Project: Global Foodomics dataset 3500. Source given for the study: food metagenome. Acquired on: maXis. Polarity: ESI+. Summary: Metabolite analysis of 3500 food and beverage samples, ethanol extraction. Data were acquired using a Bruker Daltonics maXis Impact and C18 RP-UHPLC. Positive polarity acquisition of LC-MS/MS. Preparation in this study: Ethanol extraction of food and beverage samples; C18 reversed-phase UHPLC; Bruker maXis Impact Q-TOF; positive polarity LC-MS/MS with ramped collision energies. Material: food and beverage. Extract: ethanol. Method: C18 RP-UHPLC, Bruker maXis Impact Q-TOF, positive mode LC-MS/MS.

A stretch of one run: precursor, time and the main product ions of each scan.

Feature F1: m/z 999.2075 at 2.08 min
285.035 , 77; 339.044 , 39; 357.050 , 65; 413.090 , 43; 457.083 , 124; 458.085 , 47; 459.060 , 63; 475.094 , 116; 477.071 , 84; 501.069 , 75; 519.081 , 999; 520.084 , 238; 521.089 , 63; 537.090 , 40.

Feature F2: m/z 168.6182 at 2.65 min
84.081 , 172; 91.055 , 218; 103.055 , 273; 118.044 , 184; 119.048 , 364; 120.057 , 272; 132.058 , 464; 133.029 , 394; 147.046 , 370; 148.053 , 763; 149.060 , 333; 150.066 , 185; 163.076 , 999; 164.081 , 224.

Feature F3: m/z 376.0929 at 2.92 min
85.027 , 22; 117.034 , 27; 145.029 , 282; 146.032 , 41; 149.061 , 49; 177.055 , 999; 178.058 , 138; 179.063 , 29; 185.040 , 54; 195.066 , 186; 196.069 , 36; 219.022 , 22; 237.031 , 35; 287.044 , 24.

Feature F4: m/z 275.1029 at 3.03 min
129.071 , 55; 130.064 , 65; 155.070 , 53; 156.082 , 399; 157.082 , 51; 159.094 , 115; 168.081 , 236; 183.094 , 51; 184.077 , 999; 185.080 , 144; 194.061 , 58; 202.087 , 393; 203.093 , 57; 212.072 , 80.

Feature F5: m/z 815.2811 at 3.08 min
127.039 , 12; 145.032 , 22; 177.055 , 999; 178.058 , 140; 321.097 , 48; 322.100 , 11; 329.127 , 15; 339.108 , 158; 340.115 , 26; 409.122 , 14.

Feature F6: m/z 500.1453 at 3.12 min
145.028 , 180; 177.055 , 999; 178.058 , 80; 219.018 , 96; 237.028 , 103; 261.031 , 88; 274.073 , 89; 279.037 , 99; 346.095 , 76; 353.077 , 112; 371.083 , 84; 381.071 , 96; 427.116 , 207; 500.147 , 336.

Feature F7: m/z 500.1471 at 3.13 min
145.030 , 250; 177.056 , 999; 178.060 , 128; 201.009 , 59; 237.029 , 85; 261.029 , 65; 279.038 , 62; 346.090 , 71; 353.075 , 117; 363.055 , 59; 371.088 , 65; 381.070 , 68; 427.116 , 120; 500.147 , 216.

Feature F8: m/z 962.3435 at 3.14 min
145.029 , 22; 147.065 , 20; 177.055 , 999; 178.059 , 111; 179.060 , 10; 195.066 , 20; 309.117 , 11; 321.097 , 34; 323.113 , 22; 329.124 , 49; 339.108 , 243; 340.112 , 47; 491.174 , 12.

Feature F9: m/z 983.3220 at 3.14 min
145.030 , 11; 177.056 , 243; 178.059 , 70; 179.062 , 12; 329.126 , 15; 339.105 , 60; 340.112 , 28; 341.110 , 12; 500.142 , 17; 501.156 , 10; 980.310 , 88; 980.809 , 69; 981.316 , 52; 983.321 , 999.

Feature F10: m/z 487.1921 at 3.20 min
145.027 , 143; 146.029 , 38; 177.055 , 999; 178.060 , 37; 191.079 , 157; 213.124 , 63; 307.127 , 99; 325.138 , 164; 326.140 , 59; 339.114 , 65.

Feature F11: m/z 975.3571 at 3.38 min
147.066 , 13; 191.071 , 999; 192.074 , 128; 193.077 , 19; 209.081 , 10; 317.105 , 13; 335.114 , 11; 343.138 , 43; 353.124 , 120; 354.129 , 24; 505.193 , 12.

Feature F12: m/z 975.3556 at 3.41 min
147.065 , 12; 191.071 , 999; 192.074 , 125; 193.076 , 13; 209.080 , 13; 317.104 , 11; 335.113 , 29; 337.129 , 23; 343.139 , 34; 353.123 , 212; 354.128 , 41; 505.188 , 11.

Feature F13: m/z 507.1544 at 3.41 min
163.075 , 27; 191.071 , 999; 192.073 , 119; 209.033 , 31; 219.017 , 39; 237.028 , 47; 245.033 , 27; 272.072 , 55; 279.040 , 27; 305.051 , 38; 353.077 , 46; 371.085 , 37; 434.125 , 72; 507.155 , 108.

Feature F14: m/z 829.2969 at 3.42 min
191.071 , 999; 192.074 , 123; 193.073 , 14; 209.079 , 14; 335.114 , 34; 353.124 , 147; 354.125 , 20.

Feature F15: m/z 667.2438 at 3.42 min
163.074 , 20; 191.071 , 999; 192.074 , 125; 209.080 , 17; 335.114 , 36; 353.123 , 51; 354.126 , 19; 622.029 , 229; 623.030 , 27.

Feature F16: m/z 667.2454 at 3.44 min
191.071 , 999; 192.076 , 183; 335.111 , 54; 353.121 , 58; 477.993 , 15; 540.009 , 43; 558.016 , 17; 622.029 , 662; 623.035 , 138; 624.031 , 27.

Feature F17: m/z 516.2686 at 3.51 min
117.035 , 22; 145.027 , 181; 177.055 , 999; 178.059 , 127; 191.069 , 62; 234.113 , 39; 235.113 , 23; 291.025 , 26; 321.100 , 23; 322.105 , 30; 322.214 , 34; 339.107 , 37; 498.261 , 107; 499.263 , 26.

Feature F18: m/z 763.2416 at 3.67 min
129.056 , 20; 185.043 , 127; 191.071 , 22; 231.064 , 77; 287.057 , 38; 331.102 , 45; 390.088 , 20; 393.115 , 999; 394.119 , 159; 395.121 , 34; 399.102 , 18; 477.158 , 354; 478.161 , 75; 633.110 , 43.

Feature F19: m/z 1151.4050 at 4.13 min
177.056 , 896; 178.060 , 110; 191.071 , 999; 192.074 , 164; 195.065 , 22; 321.098 , 28; 323.112 , 95; 329.125 , 40; 330.125 , 19; 337.129 , 900; 338.133 , 176; 339.109 , 260; 340.113 , 53; 353.124 , 43.

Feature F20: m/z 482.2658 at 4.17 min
147.046 , 192; 148.053 , 43; 161.060 , 47; 163.077 , 54; 177.053 , 35; 191.072 , 999; 192.074 , 211; 218.120 , 91; 248.129 , 679; 249.133 , 72; 317.062 , 67; 336.231 , 96; 465.244 , 36; 482.267 , 282.

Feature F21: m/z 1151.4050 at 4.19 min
177.056 , 331; 178.059 , 43; 191.071 , 999; 192.073 , 126; 231.067 , 26; 305.103 , 574; 306.106 , 94; 323.113 , 656; 324.117 , 105; 325.118 , 25; 335.114 , 39; 343.139 , 37; 353.124 , 242; 354.127 , 44.

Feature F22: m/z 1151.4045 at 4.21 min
177.055 , 999; 178.059 , 85; 191.071 , 967; 192.074 , 117; 305.103 , 229; 319.118 , 574; 320.120 , 119; 323.114 , 249; 324.116 , 40; 329.123 , 49; 337.129 , 646; 338.132 , 148; 339.108 , 284; 353.124 , 142.

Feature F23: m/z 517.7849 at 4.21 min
177.057 , 271; 178.058 , 237; 179.060 , 158; 191.071 , 999; 192.074 , 980; 193.075 , 561; 194.079 , 150; 234.114 , 133; 248.129 , 185; 249.132 , 407; 250.134 , 289; 338.232 , 145; 514.281 , 276; 515.282 , 564.

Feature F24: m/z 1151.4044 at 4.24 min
177.055 , 990; 178.060 , 114; 191.071 , 999; 192.074 , 145; 305.103 , 197; 319.118 , 792; 320.121 , 112; 323.114 , 193; 329.124 , 51; 337.129 , 735; 338.132 , 149; 339.109 , 236; 340.111 , 48; 353.124 , 130.

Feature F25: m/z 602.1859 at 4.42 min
191.035 , 60; 191.071 , 999; 192.075 , 134; 219.018 , 67; 272.069 , 56; 317.056 , 51; 319.119 , 46; 335.074 , 48; 353.087 , 60; 381.075 , 65; 391.070 , 47; 453.103 , 72; 543.135 , 46; 602.186 , 215.

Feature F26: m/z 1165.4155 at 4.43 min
151.075 , 20; 191.071 , 999; 192.074 , 126; 193.077 , 13; 245.082 , 18; 319.119 , 423; 320.122 , 82; 335.111 , 25; 337.129 , 435; 338.133 , 87; 339.134 , 16; 343.139 , 38; 353.123 , 157; 354.127 , 36.

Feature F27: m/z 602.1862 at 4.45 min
177.055 , 64; 191.071 , 999; 192.071 , 97; 277.237 , 55; 279.036 , 62; 317.061 , 56; 319.113 , 104; 350.095 , 62; 353.068 , 55; 409.084 , 49; 427.091 , 107; 453.111 , 55; 602.191 , 221.

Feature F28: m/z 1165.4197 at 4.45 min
151.074 , 13; 191.071 , 999; 192.074 , 109; 245.080 , 17; 319.118 , 503; 320.122 , 106; 335.117 , 17; 337.129 , 471; 338.133 , 79; 343.141 , 17; 353.124 , 149; 354.126 , 37; 689.240 , 15; 779.177 , 17.

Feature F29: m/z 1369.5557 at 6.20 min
323.208 , 434; 351.206 , 605; 408.227 , 266; 417.178 , 171; 521.311 , 389; 522.308 , 218; 1313.005 , 153; 1313.509 , 126; 1355.568 , 118; 1356.059 , 192; 1356.533 , 121; 1360.542 , 135; 1361.042 , 159; 1369.553 , 999.

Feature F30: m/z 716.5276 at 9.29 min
137.134 , 41; 263.236 , 63; 282.278 , 151; 306.286 , 43; 337.275 , 120; 339.288 , 120; 575.503 , 999; 576.441 , 48; 576.508 , 402; 577.516 , 65.
